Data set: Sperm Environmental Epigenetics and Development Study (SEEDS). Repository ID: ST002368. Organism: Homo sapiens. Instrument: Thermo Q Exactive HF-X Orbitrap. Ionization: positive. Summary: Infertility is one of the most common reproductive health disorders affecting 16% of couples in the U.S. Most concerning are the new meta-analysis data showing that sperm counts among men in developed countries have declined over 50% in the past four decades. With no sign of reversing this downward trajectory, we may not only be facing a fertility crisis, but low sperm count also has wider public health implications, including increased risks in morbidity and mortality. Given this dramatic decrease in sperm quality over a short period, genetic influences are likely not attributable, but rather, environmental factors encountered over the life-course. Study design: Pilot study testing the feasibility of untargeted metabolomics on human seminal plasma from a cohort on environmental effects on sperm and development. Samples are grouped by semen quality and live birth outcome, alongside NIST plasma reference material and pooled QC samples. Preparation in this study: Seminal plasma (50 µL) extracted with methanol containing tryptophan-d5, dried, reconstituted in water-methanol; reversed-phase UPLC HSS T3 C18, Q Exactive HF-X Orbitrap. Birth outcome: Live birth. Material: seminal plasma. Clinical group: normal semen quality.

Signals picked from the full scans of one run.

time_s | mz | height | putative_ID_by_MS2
876 | 120.9794 | 2.9e7 |
881 | 149.0123 | 7.7e7 |
881 | 120.9795 | 3.2e7 |
889 | 166.9850 | 6.5e7 |
889 | 120.9795 | 3.2e7 |
898 | 149.0123 | 6.3e7 |
901 | 309.2036 | 4.8e7 |
905 | 149.0123 | 6.0e7 |
911 | 87.0805 | 2.9e7 |
916 | 166.9850 | 6.3e7 |
916 | 120.9795 | 3.2e7 |
922 | 134.1176 | 2.8e7 |
927 | 118.1227 | 4.8e7 |
930 | 87.0806 | 4.3e7 |
932 | 285.2424 | 3.7e7 | C17H33O3+
936 | 166.9850 | 6.7e7 |
936 | 87.0805 | 5.1e7 |
936 | 164.9846 | 5.1e7 |
936 | 149.0123 | 3.6e7 |
936 | 134.1176 | 3.0e7 |
936 | 168.9804 | 2.7e7 |
940 | 496.3400 | 3.7e8 | LPC 16:0, C24H50NO7P [M+H]+
940 | 518.3221 | 8.0e7 |
941 | 454.2928 | 1.2e8 |
941 | 476.2749 | 2.7e7 | LPE 16:0, C21H44NO7P [M+Na]+
942 | 87.0805 | 5.0e7 |
947 | 87.0805 | 6.0e7 |
947 | 118.1227 | 4.8e7 |
952 | 480.3087 | 6.2e7 | LPE 18:1, C23H46NO7P [M+H]+
955 | 166.9849 | 7.0e7 |
955 | 118.1227 | 5.6e7 |
955 | 164.9846 | 4.9e7 |
955 | 120.9795 | 3.6e7 |
957 | 139.0731 | 5.9e7 |
957 | 134.1176 | 3.4e7 |
958 | 438.2980 | 8.9e7 |
960 | 120.9794 | 3.2e7 |
960 | 134.1176 | 3.1e7 |
963 | 353.2661 | 5.1e8 |
964 | 139.0730 | 4.2e7 |
967 | 139.0730 | 5.6e7 |
970 | 353.2661 | 3.7e9 |
970 | 313.2735 | 1.2e9 |
970 | 331.2841 | 7.2e8 |
970 | 239.2369 | 1.1e8 | C16H31O+
970 | 683.5435 | 5.9e7 |
970 | 271.2630 | 5.2e7 | C17H35O2+
970 | 524.3828 | 4.5e7 |
970 | 341.2684 | 3.2e7 |
970 | 95.0856 | 3.0e7 |
970 | 348.3108 | 2.8e7 | C19H42NO4+
976 | 482.3243 | 1.5e8 |
976 | 524.3715 | 5.7e7 | LPC 18:0, C26H54NO7P [M+H]+
976 | 504.3062 | 3.3e7 |
979 | 139.0730 | 4.9e7 |
982 | 379.2817 | 8.3e7 |
982 | 134.1176 | 3.9e7 |
987 | 367.2818 | 6.0e7 |
989 | 166.9849 | 8.2e7 |
989 | 118.1227 | 6.4e7 |
989 | 164.9846 | 4.9e7 |
989 | 139.0731 | 4.4e7 |
989 | 167.9828 | 3.9e7 |
990 | 87.0805 | 9.3e7 |
992 | 120.9795 | 4.1e7 |
992 | 129.0303 | 2.9e7 |
992 | 101.0962 | 2.8e7 |
995 | 381.2975 | 7.6e8 |
998 | 87.0805 | 9.2e7 |
1001 | 381.2974 | 3.1e9 |
1001 | 341.3048 | 3.0e8 |
1001 | 359.3153 | 1.9e8 |
1001 | 739.6062 | 5.2e7 |
1001 | 267.2681 | 3.2e7 | C18H35O+
1002 | 118.1226 | 4.1e7 |
1005 | 87.0805 | 8.9e7 |
1008 | 87.0805 | 9.0e7 |
1012 | 413.2662 | 1.6e8 |
1012 | 120.9796 | 6.0e7 |
1013 | 87.0805 | 9.6e7 |
1013 | 129.0303 | 2.8e7 |
1018 | 134.1176 | 5.2e7 |
1018 | 122.9749 | 2.9e7 |
1021 | 120.9796 | 6.1e7 |
1024 | 134.1176 | 5.8e7 |
1026 | 409.3288 | 9.2e7 |
1026 | 104.1070 | 4.4e7 |
1027 | 164.9846 | 5.9e7 |
1027 | 199.0111 | 4.0e7 |
1029 | 87.0805 | 8.9e7 |
1031 | 166.9850 | 1.9e8 |
1031 | 167.9828 | 1.2e8 |
1031 | 120.9795 | 9.5e7 |
1031 | 122.9749 | 3.7e7 |
1031 | 192.0085 | 2.7e7 |
1031 | 121.9873 | 2.7e7 |
1035 | 441.2976 | 1.1e8 |
1035 | 120.9795 | 9.4e7 |
1035 | 164.9846 | 5.8e7 |
1037 | 134.1176 | 5.9e7 |
1037 | 83.0604 | 2.7e7 |
1039 | 104.1070 | 3.7e7 |
1043 | 167.9828 | 1.3e8 |
1043 | 168.9803 | 8.1e7 |
1043 | 199.0111 | 4.3e7 |
1043 | 122.9749 | 4.0e7 |
1043 | 192.0085 | 3.1e7 |
1043 | 129.0303 | 2.8e7 |
1050 | 166.9850 | 2.0e8 |
1050 | 167.9828 | 1.3e8 |
1050 | 120.9795 | 1.0e8 |
1050 | 199.0111 | 4.2e7 |
1050 | 192.0085 | 3.1e7 |
1050 | 129.0303 | 2.8e7 |
1051 | 134.1176 | 5.9e7 |
1051 | 122.9749 | 4.1e7 |
1061 | 166.9850 | 2.1e8 |
1061 | 87.0805 | 8.7e7 |
1061 | 129.0303 | 2.7e7 |
1062 | 164.9846 | 5.1e7 |
1062 | 122.9749 | 4.4e7 |
1067 | 167.9828 | 1.4e8 |
1067 | 134.1176 | 6.1e7 |
1067 | 122.9749 | 4.1e7 |
1067 | 192.0085 | 3.6e7 |
1072 | 703.5753 | 8.5e7 |
1073 | 134.1177 | 4.0e7 |
1077 | 122.9749 | 4.5e7 |
1080 | 167.9828 | 1.4e8 |
1080 | 168.9803 | 9.3e7 |
1080 | 164.9846 | 5.3e7 |
1080 | 199.0111 | 5.0e7 |
1080 | 192.0085 | 3.7e7 |
1083 | 120.9794 | 1.0e8 |
1088 | 192.0085 | 3.9e7 |
1089 | 120.9795 | 1.2e8 |
1089 | 118.1227 | 1.1e8 |
1089 | 134.1177 | 6.1e7 |
1089 | 104.1070 | 4.9e7 |
1092 | 560.5016 | 3.9e7 |
1092 | 520.5091 | 3.0e7 | Cer 34:1;O2, C34H67NO3 [M+H-H2O]+
1094 | 87.0805 | 8.1e7 |
1096 | 120.9795 | 1.2e8 |
1096 | 83.0604 | 3.0e7 |
1097 | 118.1227 | 1.0e8 |
1097 | 87.0805 | 8.1e7 |
1097 | 134.1176 | 6.1e7 |
1099 | 167.9828 | 1.5e8 |
1099 | 168.9803 | 1.0e8 |
1099 | 199.0111 | 5.6e7 |
1099 | 122.9749 | 5.0e7 |
1099 | 121.9873 | 3.5e7 |
1100 | 166.9850 | 2.6e8 |
1100 | 192.0084 | 4.3e7 |
1102 | 164.9846 | 5.6e7 |
1105 | 731.6069 | 3.1e7 | SM 36:1;O2, C41H83N2O6P [M+H]+
1107 | 756.5521 | 8.1e7 |
1107 | 734.5702 | 3.7e7 |
1107 | 753.5888 | 2.9e7 | C41H83N2NaO6P+
1108 | 369.3515 | 2.0e8 |
1110 | 167.9828 | 1.3e8 |
1113 | 120.9795 | 1.3e8 |
1113 | 118.1227 | 9.8e7 |
1113 | 192.0085 | 4.2e7 |
1116 | 166.9850 | 2.6e8 |
1116 | 168.9803 | 1.0e8 |
1116 | 87.0805 | 7.6e7 |
1116 | 760.5857 | 3.2e7 | PC 34:1, C42H82NO8P [M+H]+
1117 | 164.9846 | 5.7e7 |
1119 | 122.9750 | 4.9e7 |
1121 | 120.9796 | 1.3e8 |
1121 | 118.1227 | 1.0e8 |
1121 | 134.1176 | 6.0e7 |
1122 | 104.1071 | 3.6e7 |
1124 | 120.9795 | 1.5e8 |
1124 | 199.0111 | 6.1e7 |
1124 | 153.0057 | 2.7e7 |
1129 | 87.0805 | 7.9e7 |
1129 | 134.1176 | 6.1e7 |
1135 | 168.9804 | 1.2e8 |
1138 | 120.9795 | 1.6e8 |
1138 | 199.0111 | 6.6e7 |
1140 | 153.0057 | 3.1e7 |
1140 | 129.0303 | 2.9e7 |
1140 | 134.9587 | 2.7e7 |
1140 | 201.0065 | 2.6e7 |
1143 | 87.0806 | 7.0e7 |
1149 | 167.9828 | 1.5e8 |
1149 | 153.0057 | 3.2e7 |
1151 | 87.0805 | 8.2e7 |
1151 | 122.9749 | 7.0e7 |
1151 | 129.0303 | 2.9e7 |
1155 | 118.1227 | 1.1e8 |
1155 | 87.0805 | 7.8e7 |
1155 | 122.9750 | 7.0e7 |
1155 | 134.1177 | 6.0e7 |
1157 | 120.9795 | 1.8e8 |
1157 | 121.9873 | 4.8e7 |
1157 | 153.0057 | 3.5e7 |
1160 | 87.0805 | 7.4e7 |
1165 | 166.9850 | 3.6e8 |
1165 | 120.9795 | 1.8e8 |
1165 | 122.9750 | 6.9e7 |
1165 | 134.9587 | 3.1e7 |
